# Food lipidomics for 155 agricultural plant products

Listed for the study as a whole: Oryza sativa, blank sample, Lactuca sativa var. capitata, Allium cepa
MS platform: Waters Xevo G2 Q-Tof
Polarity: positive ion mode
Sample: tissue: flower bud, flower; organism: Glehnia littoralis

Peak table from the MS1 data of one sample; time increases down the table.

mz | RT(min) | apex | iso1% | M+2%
151.125 | 2.33 | 2.6e2 | - | -
118.086 | 2.33 | 5.4e2 | - | -
496.305 | 2.33 | 4.6e2 | - | -
191.110 | 2.33 | 3.9e2 | - | -
442.313 | 2.34 | 5.2e2 | - | -
468.271 | 2.34 | 5.1e2 | - | -
217.052 | 2.34 | 5.0e2 | - | -
442.292 | 2.34 | 2.7e2 | - | -
271.276 | 2.34 | 5.9e2 | - | -
814.504 | 2.34 | 3.4e2 | - | -
702.482 | 2.35 | 3.3e2 | - | -
111.094 | 2.35 | 4.1e2 | - | -
714.472 | 2.35 | 3.5e2 | - | -
271.097 | 2.35 | 8.5e2 | - | -
129.104 | 2.35 | 4.5e2 | - | -
814.524 | 2.35 | 4.0e2 | - | -
300.291 | 2.36 | 4.8e2 | - | -
340.162 | 2.36 | 7.6e2 | - | -
772.476 | 2.36 | 7.4e2 | - | -
599.386 | 2.36 | 3.3e2 | - | -
139.047 | 2.36 | 3.0e2 | - | -
580.390 | 2.37 | 1.1e3 | - | -
231.212 | 2.37 | 8.4e2 | - | -
161.137 | 2.37 | 6.0e2 | - | -
285.217 | 2.37 | 4.3e2 | - | -
425.244 | 2.37 | 2.5e2 | - | -
588.465 | 2.38 | 1.5e3 | - | -
231.209 | 2.38 | 9.9e2 | - | -
680.476 | 2.38 | 3.8e2 | - | -
151.123 | 2.38 | 2.8e2 | - | -
588.457 | 2.38 | 1.3e3 | - | -
257.267 | 2.38 | 8.2e2 | - | -
650.431 | 2.38 | 3.1e2 | - | -
217.042 | 2.38 | 2.9e2 | - | -
582.387 | 2.39 | 2.7e2 | - | -
269.229 | 2.39 | 4.8e2 | - | -
714.454 | 2.39 | 4.7e2 | - | -
271.101 | 2.39 | 8.9e2 | - | -
447.243 | 2.39 | 3.8e2 | - | -
413.360 | 2.39 | 3.6e2 | - | -
233.046 | 2.40 | 6.4e2 | - | -
525.379 | 2.40 | 5.6e2 | - | -
581.397 | 2.40 | 4.1e2 | - | -
660.449 | 2.40 | 3.2e2 | - | -
393.276 | 2.40 | 2.9e2 | - | -
251.185 | 2.40 | 2.7e2 | - | -
429.210 | 2.41 | 5.3e2 | - | -
602.431 | 2.41 | 9.6e2 | - | -
326.227 | 2.41 | 6.9e2 | - | -
433.123 | 2.41 | 3.8e2 | - | -
114.092 | 2.41 | 3.6e2 | - | -
568.380 | 2.41 | 3.5e2 | - | -
433.140 | 2.41 | 2.8e2 | - | -
430.208 | 2.41 | 2.5e2 | - | -
170.128 | 2.42 | 7.9e2 | - | -
326.221 | 2.42 | 6.7e2 | 29 | -
447.215 | 2.42 | 1.2e3 | - | -
285.220 | 2.42 | 6.7e2 | - | -
290.224 | 2.42 | 5.2e2 | - | -
175.072 | 2.42 | 4.9e2 | - | -
289.216 | 2.43 | 1.6e3 | - | -
524.366 | 2.43 | 1.2e3 | - | -
175.078 | 2.43 | 7.9e2 | - | -
533.311 | 2.43 | 4.0e2 | - | -
573.331 | 2.43 | 3.5e2 | - | -
277.254 | 2.43 | 2.9e2 | - | -
429.194 | 2.43 | 5.5e2 | - | -
301.217 | 2.43 | 3.1e2 | - | -
203.036 | 2.43 | 1.0e3 | - | -
580.399 | 2.43 | 6.9e2 | - | -
190.958 | 2.43 | 6.6e2 | - | -
354.335 | 2.43 | 4.2e2 | - | -
190.967 | 2.44 | 3.8e2 | - | -
227.177 | 2.44 | 3.2e2 | - | -
425.279 | 2.46 | 1.2e3 | - | -
455.312 | 2.46 | 3.2e2 | - | -
475.127 | 2.48 | 1.9e3 | - | -
137.135 | 2.48 | 1.6e3 | - | -
583.413 | 2.52 | 1.9e3 | - | -
565.400 | 2.52 | 6.0e2 | - | -
311.152 | 2.52 | 5.9e2 | - | -
149.023 | 2.52 | 4.3e2 | - | -
599.405 | 2.54 | 6.3e2 | - | -
561.379 | 2.54 | 3.3e2 | - | -
283.285 | 2.54 | 2.9e2 | - | -
188.962 | 2.55 | 8.5e2 | - | -
304.222 | 2.55 | 3.2e2 | - | -
201.163 | 2.55 | 2.8e2 | - | -
271.276 | 2.56 | 5.6e2 | - | -
169.129 | 2.56 | 3.4e2 | - | -
271.099 | 2.57 | 8.9e2 | - | -
199.167 | 2.57 | 3.8e2 | - | -
678.468 | 2.57 | 3.1e2 | - | -
371.106 | 2.58 | 6.7e2 | - | -
170.126 | 2.58 | 6.3e2 | - | -
446.354 | 2.58 | 3.9e2 | - | -
584.419 | 2.59 | 1.1e3 | 48 | -
617.420 | 2.59 | 2.6e2 | - | -
339.289 | 2.60 | 1.2e3 | - | -
636.427 | 2.60 | 4.7e2 | - | -
391.286 | 2.60 | 2.5e2 | - | -
283.262 | 2.60 | 6.3e2 | - | -
829.511 | 2.60 | 4.7e2 | - | -
284.298 | 2.60 | 3.0e2 | - | -
445.357 | 2.60 | 2.7e2 | - | -
329.310 | 2.60 | 2.7e2 | - | -
265.252 | 2.61 | 5.0e2 | - | -
159.080 | 2.61 | 4.1e2 | - | -
135.117 | 2.61 | 3.6e2 | - | -
1077.235 | 2.61 | 3.2e2 | 112 | -
129.102 | 2.61 | 3.1e2 | - | -
463.359 | 2.61 | 4.5e2 | - | -
268.208 | 2.61 | 3.5e2 | - | -
261.182 | 2.61 | 3.2e2 | - | -
233.226 | 2.62 | 1.4e3 | - | -
147.932 | 2.62 | 9.4e2 | - | -
583.429 | 2.62 | 9.5e2 | - | -
828.535 | 2.62 | 6.4e2 | 45 | -
585.418 | 2.62 | 5.9e2 | - | -
193.083 | 2.62 | 3.5e2 | - | -
786.489 | 2.62 | 1.6e3 | 48 | 19
188.954 | 2.62 | 7.8e2 | - | -
169.133 | 2.62 | 6.8e2 | - | -
423.287 | 2.62 | 2.8e2 | - | -
227.177 | 2.62 | 2.6e2 | - | -
567.386 | 2.63 | 5.8e2 | - | -
586.428 | 2.63 | 4.4e2 | - | -
1077.558 | 2.63 | 4.2e2 | - | -
149.022 | 2.64 | 5.9e2 | - | -
233.046 | 2.64 | 4.6e2 | - | -
171.153 | 2.64 | 3.8e2 | - | -
443.330 | 2.64 | 3.0e2 | - | -
796.504 | 2.65 | 5.7e2 | - | -
458.324 | 2.65 | 3.1e2 | - | -
462.346 | 2.65 | 3.8e2 | - | -
271.274 | 2.65 | 7.7e2 | - | -
796.517 | 2.65 | 5.9e2 | - | -
395.299 | 2.65 | 4.2e2 | - | -
363.313 | 2.65 | 3.7e2 | - | -
746.492 | 2.65 | 3.3e2 | - | -
190.961 | 2.66 | 1.0e3 | - | -
265.252 | 2.66 | 9.4e2 | - | -
149.933 | 2.66 | 8.2e2 | - | -
283.222 | 2.66 | 7.9e2 | - | -
522.313 | 2.66 | 3.5e2 | - | -
461.342 | 2.66 | 6.0e2 | - | -
301.211 | 2.66 | 3.6e2 | - | -
147.929 | 2.67 | 6.3e2 | - | -
443.340 | 2.67 | 4.5e2 | - | -
169.133 | 2.67 | 4.1e2 | - | -
285.218 | 2.67 | 2.7e2 | - | -
567.392 | 2.67 | 5.3e2 | - | -
338.347 | 2.67 | 3.4e2 | - | -
205.190 | 2.67 | 3.3e2 | - | -
171.146 | 2.68 | 6.8e2 | - | -
205.196 | 2.68 | 3.3e2 | - | -
393.289 | 2.68 | 3.0e2 | - | -
141.091 | 2.68 | 2.5e2 | - | -
986.612 | 2.68 | 9.8e2 | - | -
217.045 | 2.68 | 4.6e2 | - | -
970.600 | 2.68 | 3.7e2 | - | -
203.040 | 2.68 | 3.4e2 | - | -
445.360 | 2.69 | 3.8e2 | - | -
301.110 | 2.69 | 3.3e2 | - | -
583.422 | 2.70 | 1.1e3 | - | -
532.384 | 2.70 | 6.5e2 | - | -
1072.565 | 2.70 | 4.7e2 | - | -
445.391 | 2.70 | 2.6e2 | - | -
987.613 | 2.70 | 4.3e2 | - | -
211.173 | 2.70 | 4.2e2 | - | -
599.411 | 2.71 | 3.1e2 | - | -
219.174 | 2.71 | 2.6e2 | - | -
170.128 | 2.72 | 1.2e3 | - | -
328.326 | 2.72 | 7.6e2 | - | -
531.283 | 2.72 | 4.9e2 | - | -
301.216 | 2.72 | 3.8e2 | - | -
444.371 | 2.72 | 2.5e2 | - | -
430.330 | 2.73 | 4.9e2 | - | -
814.549 | 2.73 | 5.5e2 | - | -
758.561 | 2.74 | 2.5e2 | - | -
217.053 | 2.74 | 3.6e2 | - | -
413.292 | 2.74 | 2.8e2 | - | -
986.589 | 2.75 | 7.4e2 | - | -
379.306 | 2.75 | 4.2e2 | - | -
393.283 | 2.75 | 2.7e2 | - | -
188.956 | 2.75 | 6.4e2 | - | -
391.284 | 2.75 | 5.3e2 | - | -
583.429 | 2.75 | 5.1e2 | - | -
585.426 | 2.75 | 4.6e2 | - | -
235.169 | 2.75 | 3.1e2 | - | -
328.321 | 2.76 | 9.4e2 | - | -
199.169 | 2.76 | 3.6e2 | - | -
271.235 | 2.76 | 3.2e2 | - | -
433.130 | 2.76 | 8.6e2 | 22 | -
329.318 | 2.76 | 3.7e2 | - | -
566.391 | 2.77 | 7.1e2 | - | -
814.563 | 2.77 | 4.9e2 | 48 | -
585.416 | 2.77 | 2.6e2 | - | -
233.043 | 2.77 | 3.5e2 | - | -
830.543 | 2.77 | 3.4e2 | - | -
